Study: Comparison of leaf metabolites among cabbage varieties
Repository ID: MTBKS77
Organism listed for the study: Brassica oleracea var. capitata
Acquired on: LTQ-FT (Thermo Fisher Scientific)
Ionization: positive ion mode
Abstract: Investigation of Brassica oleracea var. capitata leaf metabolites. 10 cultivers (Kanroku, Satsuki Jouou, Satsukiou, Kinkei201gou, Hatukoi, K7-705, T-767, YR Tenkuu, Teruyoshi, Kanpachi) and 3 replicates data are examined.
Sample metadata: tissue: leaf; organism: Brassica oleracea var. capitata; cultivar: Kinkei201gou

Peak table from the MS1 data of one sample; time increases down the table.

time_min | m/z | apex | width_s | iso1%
53.32 | 810.438 | 1.3e4 | 23 | -
53.32 | 379.047 | 7.0e3 | 41 | -
53.34 | 493.117 | 5.1e4 | 89 | -
53.34 | 309.998 | 2.9e4 | 21 | -
53.34 | 382.029 | 2.7e4 | 21 | -
53.37 | 703.510 | 3.0e4 | 79 | -
53.37 | 584.473 | 1.2e4 | 24 | -
53.37 | 982.646 | 1.2e4 | 23 | -
53.42 | 707.462 | 2.7e4 | 72 | 50
53.42 | 1370.383 | 2.0e4 | 106 | -
53.45 | 747.436 | 1.0e4 | 31 | -
53.48 | 732.466 | 1.2e4 | 36 | -
53.48 | 710.482 | 8.0e3 | 15 | -
53.50 | 685.480 | 3.3e4 | 146 | -
53.50 | 309.997 | 2.7e4 | 10 | -
53.50 | 1320.774 | 1.3e4 | 18 | -
53.50 | 925.271 | 9.4e3 | 21 | -
53.53 | 382.029 | 3.4e4 | 8 | -
53.53 | 728.523 | 3.2e4 | 80 | -
53.53 | 1369.384 | 1.8e4 | 136 | -
53.53 | 1443.406 | 8.9e3 | 33 | 137
53.56 | 235.165 | 2.4e4 | 18 | -
53.56 | 235.186 | 1.1e4 | 18 | -
53.58 | 610.211 | 7.9e3 | 35 | -
53.61 | 616.407 | 1.4e4 | 13 | -
53.61 | 998.290 | 1.3e4 | 44 | -
53.61 | 539.627 | 1.2e4 | 17 | -
53.61 | 1384.399 | 1.1e4 | 45 | -
53.64 | 617.420 | 2.3e4 | 21 | 51
53.64 | 599.386 | 1.3e4 | 22 | 45
53.64 | 827.564 | 1.1e4 | 48 | -
53.64 | 726.344 | 8.5e3 | 18 | -
53.64 | 703.479 | 7.8e3 | 12 | -
53.64 | 726.479 | 7.1e3 | 17 | -
53.64 | 610.308 | 6.5e3 | 17 | -
53.67 | 380.037 | 2.5e4 | 18 | -
53.67 | 309.997 | 2.3e4 | 13 | -
53.67 | 1319.767 | 1.5e4 | 69 | -
53.67 | 608.275 | 1.0e4 | 17 | -
53.67 | 1085.693 | 9.4e3 | 22 | -
53.67 | 1125.543 | 7.5e3 | 8 | -
53.67 | 1089.522 | 7.5e3 | 21 | -
53.70 | 727.511 | 2.9e4 | 80 | -
53.70 | 382.029 | 2.5e4 | 10 | -
53.70 | 615.404 | 1.5e4 | 17 | -
53.70 | 1125.762 | 1.2e4 | 78 | -
53.70 | 1101.632 | 8.0e3 | 41 | 73
53.70 | 717.527 | 7.7e3 | 12 | -
53.72 | 612.208 | 1.3e4 | 27 | -
53.72 | 1140.698 | 9.9e3 | 42 | -
53.72 | 726.472 | 9.0e3 | 29 | -
53.75 | 873.581 | 1.8e4 | 123 | -
53.75 | 999.291 | 1.1e4 | 17 | -
53.75 | 811.375 | 1.0e4 | 27 | -
53.75 | 810.956 | 6.3e3 | 15 | -
53.78 | 1065.639 | 1.2e4 | 74 | -
53.78 | 1021.766 | 1.0e4 | 22 | -
53.78 | 1121.733 | 9.9e3 | 62 | -
53.81 | 802.560 | 1.6e4 | 109 | -
53.81 | 628.499 | 1.4e4 | 53 | -
53.84 | 723.437 | 9.7e3 | 30 | -
53.86 | 716.523 | 1.9e4 | 79 | -
53.86 | 729.527 | 1.8e4 | 44 | -
53.86 | 711.496 | 1.6e4 | 73 | -
53.86 | 1134.747 | 7.2e3 | 12 | -
53.89 | 309.997 | 2.6e4 | 14 | -
53.89 | 376.022 | 1.8e4 | 34 | -
53.89 | 378.018 | 1.8e4 | 34 | -
53.89 | 1139.694 | 1.4e4 | 17 | -
53.89 | 609.301 | 1.3e4 | 25 | -
53.89 | 726.345 | 1.1e4 | 15 | -
53.92 | 1124.721 | 4.9e4 | 12 | -
53.92 | 308.000 | 3.6e4 | 38 | -
53.92 | 352.259 | 1.2e4 | 46 | -
53.92 | 494.120 | 1.2e4 | 54 | -
53.92 | 1000.287 | 7.5e3 | 7 | -
53.95 | 731.462 | 2.2e4 | 61 | -
53.95 | 1089.520 | 1.1e4 | 14 | -
53.95 | 311.995 | 7.7e3 | 32 | -
53.98 | 850.253 | 2.1e4 | 165 | -
53.98 | 377.048 | 9.4e3 | 10 | -
54.00 | 826.560 | 2.2e4 | 102 | -
54.00 | 1293.755 | 1.7e4 | 91 | -
54.00 | 584.473 | 1.3e4 | 29 | -
54.00 | 597.488 | 1.1e4 | 27 | -
54.00 | 772.594 | 1.0e4 | 17 | -
54.00 | 1060.512 | 8.8e3 | 22 | -
54.03 | 712.500 | 1.0e4 | 34 | -
54.06 | 359.750 | 1.2e4 | 34 | -
54.06 | 1114.728 | 9.4e3 | 17 | -
54.06 | 717.527 | 6.7e3 | 17 | -
54.06 | 702.477 | 6.5e3 | 31 | -
54.06 | 726.297 | 6.3e3 | 12 | -
54.09 | 686.484 | 1.2e4 | 99 | -
54.09 | 872.527 | 1.1e4 | 14 | -
54.12 | 235.185 | 1.3e4 | 67 | -
54.12 | 1088.523 | 1.0e4 | 22 | -
54.12 | 1385.396 | 8.6e3 | 12 | -
54.15 | 803.563 | 9.5e3 | 21 | -
54.15 | 1123.823 | 7.2e3 | 45 | -
54.17 | 540.447 | 1.6e4 | 19 | -
54.17 | 1357.796 | 1.5e4 | 21 | -
54.17 | 266.232 | 1.4e4 | 60 | -
54.17 | 828.576 | 1.1e4 | 48 | -
54.17 | 866.599 | 8.9e3 | 14 | -
54.20 | 766.509 | 1.4e4 | 26 | -
54.23 | 607.303 | 1.2e4 | 21 | -
54.23 | 1185.174 | 1.1e4 | 24 | -
54.23 | 307.993 | 6.5e3 | 19 | -
54.26 | 587.467 | 3.9e4 | 24 | 35
54.26 | 766.532 | 1.8e4 | 30 | 59
54.26 | 776.233 | 1.6e4 | 90 | 58
54.26 | 235.165 | 1.5e4 | 19 | -
54.26 | 541.281 | 1.2e4 | 11 | -
54.26 | 379.045 | 1.2e4 | 9 | -
54.26 | 780.563 | 9.7e3 | 16 | -
54.26 | 1125.548 | 8.2e3 | 29 | -
54.29 | 716.567 | 1.8e4 | 24 | 37
54.29 | 1121.733 | 9.8e3 | 49 | -
54.29 | 767.513 | 9.8e3 | 31 | -
54.32 | 771.503 | 3.1e4 | 28 | 42
54.32 | 1358.799 | 1.3e4 | 28 | -
54.32 | 1123.506 | 1.0e4 | 79 | -
54.32 | 766.566 | 8.8e3 | 26 | -
54.32 | 1101.632 | 7.6e3 | 34 | -
54.35 | 1124.721 | 4.5e4 | 19 | -
54.35 | 749.521 | 1.5e4 | 21 | -
54.35 | 924.271 | 1.1e4 | 47 | 72
54.35 | 1126.552 | 7.7e3 | 19 | -
54.38 | 282.279 | 1.4e4 | 14 | -
54.41 | 496.421 | 8.5e3 | 23 | -
54.41 | 597.487 | 7.7e3 | 24 | -
54.44 | 926.562 | 1.3e4 | 17 | -
54.44 | 1385.396 | 1.1e4 | 16 | -
54.47 | 309.997 | 3.1e4 | 9 | -
54.47 | 1114.729 | 1.0e4 | 14 | -
54.47 | 926.531 | 9.8e3 | 19 | -
54.47 | 726.525 | 6.3e3 | 14 | -
54.50 | 931.540 | 1.8e4 | 17 | 60
54.52 | 585.451 | 1.6e4 | 21 | -
54.52 | 378.018 | 1.6e4 | 10 | -
54.52 | 1060.512 | 1.1e4 | 26 | -
54.52 | 1119.655 | 1.1e4 | 37 | -
54.55 | 842.672 | 4.2e4 | 59 | 55
54.55 | 382.029 | 2.9e4 | 24 | -
54.55 | 235.165 | 1.2e4 | 16 | -
54.55 | 1124.796 | 9.1e3 | 76 | -
54.55 | 352.259 | 8.3e3 | 32 | -
54.55 | 702.477 | 7.1e3 | 9 | -
54.58 | 377.046 | 1.1e4 | 26 | -
54.58 | 710.484 | 9.7e3 | 31 | -
54.61 | 309.997 | 2.7e4 | 12 | -
54.61 | 1139.733 | 6.6e3 | 28 | -
54.64 | 381.035 | 3.6e4 | 12 | -
54.64 | 940.606 | 8.8e3 | 26 | -
54.64 | 1084.513 | 7.9e3 | 63 | -
54.64 | 1140.591 | 7.8e3 | 22 | -
54.67 | 643.587 | 9.6e3 | 12 | -
54.67 | 810.939 | 7.1e3 | 21 | -
54.67 | 223.535 | 7.0e3 | 7 | -
54.70 | 1444.404 | 1.0e4 | 17 | -
54.70 | 726.377 | 1.0e4 | 46 | -
54.70 | 852.249 | 9.6e3 | 28 | -
54.70 | 725.496 | 6.7e3 | 14 | -
54.73 | 382.029 | 2.5e4 | 7 | -
54.73 | 844.689 | 2.3e4 | 53 | 53
54.73 | 236.186 | 1.6e4 | 16 | -
54.76 | 1133.744 | 2.8e4 | 63 | 54
54.76 | 593.514 | 1.1e4 | 14 | -
54.76 | 708.465 | 9.9e3 | 11 | -
54.76 | 610.211 | 8.3e3 | 14 | -
54.76 | 1101.617 | 6.4e3 | 14 | -
54.78 | 496.117 | 7.5e3 | 26 | -
54.81 | 934.647 | 4.6e4 | 26 | 49
54.81 | 1219.779 | 1.4e4 | 97 | -
54.81 | 1118.654 | 1.4e4 | 46 | -
54.81 | 235.165 | 1.3e4 | 18 | -
54.81 | 851.252 | 1.3e4 | 97 | -
54.81 | 630.192 | 8.1e3 | 18 | -
54.81 | 726.471 | 7.3e3 | 25 | -
54.81 | 733.478 | 7.2e3 | 19 | -
54.84 | 540.447 | 7.0e3 | 11 | -
54.84 | 999.291 | 7.0e3 | 28 | -
54.87 | 382.029 | 2.5e4 | 15 | -
54.87 | 1123.793 | 9.9e3 | 26 | -
54.87 | 1114.729 | 9.0e3 | 12 | -
54.87 | 1065.637 | 8.1e3 | 12 | -
54.90 | 495.114 | 3.2e4 | 23 | -
54.90 | 939.603 | 1.6e4 | 23 | -
54.90 | 1119.657 | 9.0e3 | 34 | -
54.90 | 1445.402 | 7.6e3 | 14 | -
54.93 | 824.544 | 7.8e3 | 7 | -
54.96 | 898.632 | 1.4e4 | 9 | -
54.96 | 1040.483 | 1.3e4 | 16 | -
54.96 | 1372.383 | 8.7e3 | 21 | 77
54.96 | 828.576 | 8.7e3 | 32 | -
54.99 | 613.483 | 2.5e4 | 9 | -
54.99 | 215.848 | 7.5e3 | 13 | -
55.06 | 469.354 | 4.1e4 | 14 | 41
55.06 | 376.051 | 2.6e4 | 10 | -
55.06 | 235.185 | 2.1e4 | 21 | -
55.06 | 1101.555 | 1.8e4 | 30 | -
55.06 | 382.036 | 7.2e3 | 18 | -
55.08 | 311.994 | 4.5e4 | 10 | -
55.08 | 612.290 | 3.7e4 | 19 | -
55.08 | 540.930 | 3.4e4 | 9 | -
55.08 | 1102.636 | 2.7e4 | 22 | -
55.08 | 380.022 | 2.5e4 | 19 | -
55.08 | 657.266 | 2.4e4 | 58 | -
55.08 | 1102.778 | 1.2e4 | 8 | -
55.08 | 541.267 | 1.1e4 | 14 | -
55.11 | 1362.769 | 2.4e4 | 18 | -
55.11 | 1080.221 | 2.3e4 | 18 | 201
55.11 | 1495.760 | 2.1e4 | 25 | -
55.11 | 379.029 | 1.6e4 | 12 | -
55.11 | 611.262 | 1.4e4 | 21 | -
55.13 | 570.827 | 2.0e4 | 27 | -
55.13 | 811.901 | 1.9e4 | 9 | -
55.13 | 818.879 | 7.6e3 | 32 | -
55.18 | 625.255 | 7.6e3 | 18 | -
55.18 | 610.218 | 6.8e3 | 9 | -
55.21 | 818.397 | 1.4e4 | 14 | 117
55.23 | 311.988 | 2.2e4 | 11 | -
55.26 | 1114.556 | 5.0e4 | 53 | 145
55.26 | 307.989 | 2.7e4 | 12 | -
55.26 | 811.458 | 1.5e4 | 17 | -
55.26 | 835.412 | 1.5e4 | 17 | -
55.26 | 812.922 | 1.3e4 | 14 | -
55.26 | 810.979 | 1.2e4 | 9 | -
55.26 | 811.943 | 1.1e4 | 46 | -
55.28 | 267.951 | 3.7e4 | 7 | -
55.28 | 535.272 | 2.0e4 | 12 | -
55.28 | 309.986 | 1.8e4 | 14 | -
55.28 | 540.605 | 1.8e4 | 21 | -
55.28 | 236.186 | 1.2e4 | 10 | -
55.28 | 1114.524 | 1.2e4 | 13 | 85
55.34 | 610.274 | 4.4e4 | 13 | -
55.34 | 376.034 | 2.8e4 | 9 | -
55.34 | 311.988 | 2.3e4 | 27 | -
55.34 | 818.867 | 1.1e4 | 21 | -
55.34 | 610.230 | 7.9e3 | 18 | -
55.34 | 1103.744 | 6.2e3 | 10 | -
55.36 | 265.954 | 4.6e4 | 10 | -
55.36 | 308.997 | 1.4e4 | 31 | -
55.36 | 310.996 | 9.2e3 | 21 | -
55.43 | 819.399 | 7.5e3 | 19 | -
55.46 | 534.937 | 3.1e4 | 16 | -
55.46 | 811.902 | 2.3e4 | 12 | -
55.46 | 309.986 | 2.1e4 | 9 | -
55.46 | 1217.469 | 1.4e4 | 10 | -
55.46 | 308.977 | 1.3e4 | 34 | -
55.46 | 223.535 | 1.2e4 | 12 | -
55.46 | 818.436 | 9.4e3 | 12 | -
55.46 | 811.962 | 8.0e3 | 18 | -
55.46 | 1103.621 | 6.8e3 | 15 | -
55.46 | 810.495 | 6.6e3 | 10 | -
55.48 | 829.393 | 1.0e4 | 12 | -
55.48 | 821.910 | 9.5e3 | 13 | -
55.48 | 1115.526 | 6.6e3 | 10 | -
55.51 | 810.455 | 4.1e4 | 42 | 85
55.51 | 309.986 | 2.4e4 | 21 | -
55.51 | 553.597 | 1.6e4 | 9 | -
55.51 | 819.920 | 1.4e4 | 15 | -
55.51 | 1361.717 | 1.3e4 | 12 | -
55.51 | 810.979 | 1.2e4 | 16 | -
55.51 | 540.623 | 1.1e4 | 28 | 58
55.51 | 309.009 | 1.1e4 | 16 | -
55.51 | 812.922 | 1.1e4 | 12 | -
55.51 | 1217.520 | 1.0e4 | 12 | -
55.51 | 1102.558 | 8.7e3 | 22 | -
55.51 | 1125.656 | 8.1e3 | 22 | -
55.53 | 269.948 | 1.6e4 | 18 | -
55.53 | 267.953 | 9.7e3 | 24 | -
55.56 | 404.707 | 1.1e4 | 21 | -
55.56 | 1253.539 | 8.9e3 | 22 | -
55.56 | 307.985 | 6.7e3 | 15 | -
55.56 | 1361.664 | 6.6e3 | 18 | -
55.58 | 307.989 | 2.2e4 | 24 | -
55.61 | 808.409 | 9.1e3 | 45 | -
55.61 | 1280.563 | 8.5e3 | 19 | -
55.63 | 376.032 | 1.4e4 | 16 | -
55.63 | 611.267 | 9.7e3 | 66 | -
55.63 | 641.289 | 8.5e3 | 22 | -
55.66 | 266.957 | 9.3e3 | 12 | -
55.68 | 269.948 | 2.1e4 | 13 | -
55.68 | 1123.055 | 9.8e3 | 40 | -
55.71 | 312.000 | 1.9e4 | 9 | -
55.71 | 625.266 | 9.0e3 | 12 | -
55.73 | 551.853 | 3.7e4 | 12 | -
55.73 | 310.994 | 1.7e4 | 31 | -
55.73 | 553.262 | 1.6e4 | 24 | -
55.73 | 818.370 | 1.6e4 | 10 | -
55.73 | 570.827 | 1.6e4 | 44 | -
55.73 | 265.948 | 1.2e4 | 16 | -
55.73 | 812.377 | 1.0e4 | 46 | -
55.73 | 541.275 | 8.9e3 | 15 | -
55.76 | 267.949 | 1.4e4 | 25 | -
55.78 | 829.389 | 1.5e4 | 14 | -
55.78 | 626.345 | 1.4e4 | 54 | -
55.78 | 826.411 | 1.3e4 | 19 | -
55.78 | 378.043 | 1.1e4 | 19 | -
55.86 | 555.308 | 1.1e4 | 17 | -
55.88 | 812.922 | 1.1e4 | 27 | -
55.88 | 553.597 | 9.2e3 | 15 | -
55.88 | 1114.522 | 7.2e3 | 12 | -
55.98 | 380.032 | 4.1e4 | 12 | -
55.98 | 269.948 | 1.9e4 | 20 | -
55.98 | 309.986 | 1.8e4 | 11 | -
55.98 | 497.746 | 1.1e4 | 11 | -
55.98 | 821.911 | 1.1e4 | 29 | -
56.01 | 829.892 | 1.2e4 | 30 | -
56.01 | 540.630 | 6.3e3 | 12 | -
56.03 | 641.288 | 8.1e3 | 24 | -
56.06 | 1124.653 | 1.6e4 | 12 | -
56.06 | 268.954 | 8.0e3 | 15 | -
56.11 | 309.986 | 2.0e4 | 7 | -
56.11 | 642.275 | 1.5e4 | 21 | -
56.11 | 736.384 | 1.0e4 | 14 | -
56.11 | 613.275 | 9.9e3 | 9 | -
56.13 | 625.254 | 6.6e3 | 35 | -
56.16 | 235.183 | 4.6e4 | 7 | -
56.16 | 380.032 | 4.0e4 | 12 | -
56.16 | 1123.649 | 2.7e4 | 12 | -
56.16 | 269.948 | 2.5e4 | 34 | -
56.16 | 829.392 | 1.7e4 | 9 | -
56.16 | 546.279 | 1.3e4 | 15 | -
56.16 | 1363.271 | 1.0e4 | 17 | -
56.16 | 1118.768 | 6.8e3 | 14 | -
56.16 | 1124.534 | 6.5e3 | 18 | -
56.16 | 266.957 | 6.3e3 | 24 | -
56.23 | 1081.224 | 1.4e4 | 43 | -
56.23 | 540.930 | 9.2e3 | 29 | -
56.23 | 1279.560 | 7.0e3 | 17 | -
56.26 | 609.238 | 5.1e4 | 5 | -
56.26 | 312.998 | 4.3e4 | 11 | -
56.26 | 818.397 | 2.6e4 | 32 | 78
56.26 | 608.274 | 2.3e4 | 6 | -
56.26 | 376.028 | 1.7e4 | 53 | -
56.26 | 306.980 | 1.2e4 | 61 | -
56.26 | 625.289 | 9.2e3 | 21 | -
56.26 | 609.210 | 8.0e3 | 17 | -
56.26 | 551.329 | 7.8e3 | 14 | -
56.28 | 812.920 | 1.0e4 | 11 | -
56.28 | 818.436 | 9.6e3 | 15 | -
56.28 | 1122.551 | 6.6e3 | 14 | 185
56.39 | 311.992 | 3.2e4 | 18 | -
56.39 | 818.369 | 1.4e4 | 9 | -
56.41 | 310.994 | 1.5e4 | 12 | -
56.41 | 1336.876 | 1.1e4 | 12 | -
56.44 | 541.282 | 3.6e4 | 17 | -
56.44 | 307.989 | 2.4e4 | 11 | -
56.44 | 309.986 | 1.8e4 | 11 | -
56.44 | 541.616 | 1.2e4 | 32 | -
56.44 | 1217.475 | 1.1e4 | 12 | -
56.44 | 1125.612 | 6.5e3 | 9 | -
56.49 | 1218.521 | 7.3e3 | 23 | -
56.56 | 535.272 | 1.4e4 | 12 | -
56.56 | 553.596 | 1.1e4 | 11 | -
56.56 | 236.180 | 6.6e3 | 38 | -
56.59 | 812.422 | 4.8e4 | 18 | -
56.59 | 380.032 | 3.9e4 | 34 | 23
56.59 | 307.989 | 2.6e4 | 17 | -
56.59 | 309.986 | 1.9e4 | 20 | -
56.59 | 1080.224 | 1.4e4 | 8 | -
56.59 | 265.956 | 1.0e4 | 11 | -
56.59 | 546.279 | 9.8e3 | 11 | -
56.59 | 811.481 | 9.7e3 | 11 | -
56.59 | 1123.532 | 7.7e3 | 17 | -
56.59 | 1360.713 | 7.5e3 | 11 | 134
56.61 | 312.000 | 1.4e4 | 17 | -
56.61 | 1114.522 | 6.9e3 | 21 | -
56.80 | 818.895 | 1.3e4 | 7 | -
56.84 | 810.841 | 5.2e4 | 6 | -
56.84 | 609.229 | 2.7e4 | 9 | -
56.84 | 835.412 | 1.6e4 | 12 | -
56.84 | 553.262 | 1.5e4 | 15 | -
56.84 | 1217.519 | 1.4e4 | 9 | -
56.84 | 826.410 | 9.9e3 | 21 | -
56.84 | 829.893 | 9.7e3 | 23 | -
56.84 | 1123.054 | 7.7e3 | 11 | -
56.84 | 1115.025 | 6.6e3 | 18 | 88
